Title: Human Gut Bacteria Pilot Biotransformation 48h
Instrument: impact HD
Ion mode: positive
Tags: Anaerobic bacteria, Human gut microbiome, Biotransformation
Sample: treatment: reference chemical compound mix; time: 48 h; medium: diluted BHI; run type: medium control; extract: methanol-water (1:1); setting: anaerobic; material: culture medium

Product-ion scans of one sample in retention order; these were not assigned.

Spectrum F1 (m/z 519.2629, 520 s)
519.2606[100]
517.3763[9]
283.1175[3]
252.1284[3]
205.0544[3]
196.9917[5]
176.0643[3]
162.0504[3]
64.9793[3]

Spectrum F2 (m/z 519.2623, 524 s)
519.2613[100]
517.3787[3]
517.3423[3]
517.2555[3]
437.2133[3]
437.1808[3]
265.1800[3]
176.0680[5]
162.0486[4]
151.0726[3]

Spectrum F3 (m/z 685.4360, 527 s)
685.4362[100]

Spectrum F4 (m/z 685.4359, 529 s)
685.4357[100]

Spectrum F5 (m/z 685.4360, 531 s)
685.4360[100]

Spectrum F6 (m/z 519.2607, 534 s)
519.2595[100]
517.3625[5]
517.3128[4]
437.1875[3]
337.1600[3]
329.1555[4]
309.1331[3]
251.1246[3]
176.0669[13]
137.0588[4]

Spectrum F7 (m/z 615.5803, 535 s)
615.5801[100]
613.5543[2]
341.0649[2]
325.1757[2]
309.1308[2]
237.1084[2]
182.0591[2]
176.0610[2]
137.0553[2]

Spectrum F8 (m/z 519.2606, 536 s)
519.2629[100]
517.3779[10]
378.2671[3]
295.1510[3]
257.1137[3]
233.1163[3]
195.1019[3]
181.0801[4]
177.0744[3]
176.0682[14]
123.0398[3]

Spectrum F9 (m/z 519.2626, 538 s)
519.2623[100]
517.3786[7]
239.1392[2]
176.0661[6]
71.9818[3]

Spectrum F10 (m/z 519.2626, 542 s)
519.2615[100]
517.3651[2]
517.3180[2]
437.1850[2]
374.8813[2]
367.3123[2]
196.9941[3]
181.0861[2]
176.0659[10]
162.0508[2]
123.0406[3]
107.9691[2]

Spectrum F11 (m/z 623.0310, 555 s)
623.0295[100]
558.0168[31]
541.0042[13]
540.0056[93]
477.9901[35]
475.9903[21]
455.9869[28]
415.9723[13]
413.9768[9]
393.9693[14]
353.9587[6]
351.9610[9]
346.7840[7]
331.9539[20]
291.9349[8]
284.8162[11]
184.8890[14]
107.9645[7]

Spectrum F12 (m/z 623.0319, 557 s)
623.0332[100]
559.0222[8]
558.0173[35]
540.0059[86]
477.9901[35]
475.9938[11]
457.9803[8]
455.9878[11]
415.9710[15]
413.9775[23]
393.9751[19]
351.9578[9]
346.7894[6]
289.9425[8]
269.8653[7]
184.8896[16]
165.9268[7]
107.9666[6]

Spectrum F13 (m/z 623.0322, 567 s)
623.0317[94]
559.0187[5]
558.0184[36]
541.0106[10]
540.0055[100]
477.9918[35]
475.9920[19]
457.9799[6]
455.9866[14]
415.9719[17]
413.9760[13]
393.9704[19]
353.9580[5]
351.9608[9]
331.9521[12]
289.9436[9]

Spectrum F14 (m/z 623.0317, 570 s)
623.0323[100]
559.0187[5]
558.0165[43]
541.0082[10]
540.0054[95]
477.9895[42]
475.9933[22]
457.9859[5]
455.9870[17]
415.9759[12]
413.9779[15]
393.9703[17]
373.9633[5]
351.9617[7]
333.9515[4]
331.9545[9]
291.9383[5]
289.9435[7]

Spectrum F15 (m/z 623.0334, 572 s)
623.0322[100]
558.0154[32]
541.0087[8]
540.0054[87]
477.9888[32]
475.9937[19]
457.9841[5]
455.9878[14]
415.9734[12]
413.9781[11]
393.9711[17]
351.9603[6]
331.9545[9]
289.9418[6]

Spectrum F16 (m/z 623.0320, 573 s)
623.0317[100]
558.0164[32]
541.0083[8]
540.0058[96]
477.9880[37]
475.9932[19]
455.9862[19]
415.9717[13]
413.9779[15]
393.9698[17]
353.9553[5]
351.9599[9]
331.9536[12]
289.9436[7]

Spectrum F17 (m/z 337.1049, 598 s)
258.9882[12]
216.9887[10]
215.9853[100]
198.9849[13]
197.9744[82]
196.9570[46]
179.9628[35]
178.9447[37]
174.9834[10]
169.9349[9]
155.9797[8]
152.9669[26]
152.9276[9]
137.9713[11]
134.9566[48]
118.9433[12]
110.0702[20]
101.9497[47]

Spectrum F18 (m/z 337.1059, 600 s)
258.9872[16]
215.9857[95]
198.9835[29]
198.9566[13]
197.9751[100]
196.9576[83]
184.9523[9]
179.9611[25]
178.9453[35]
168.9614[10]
155.9840[8]
152.9682[29]
150.9517[15]
137.9698[11]
134.9570[51]
119.9609[35]
110.0713[20]
101.9493[42]
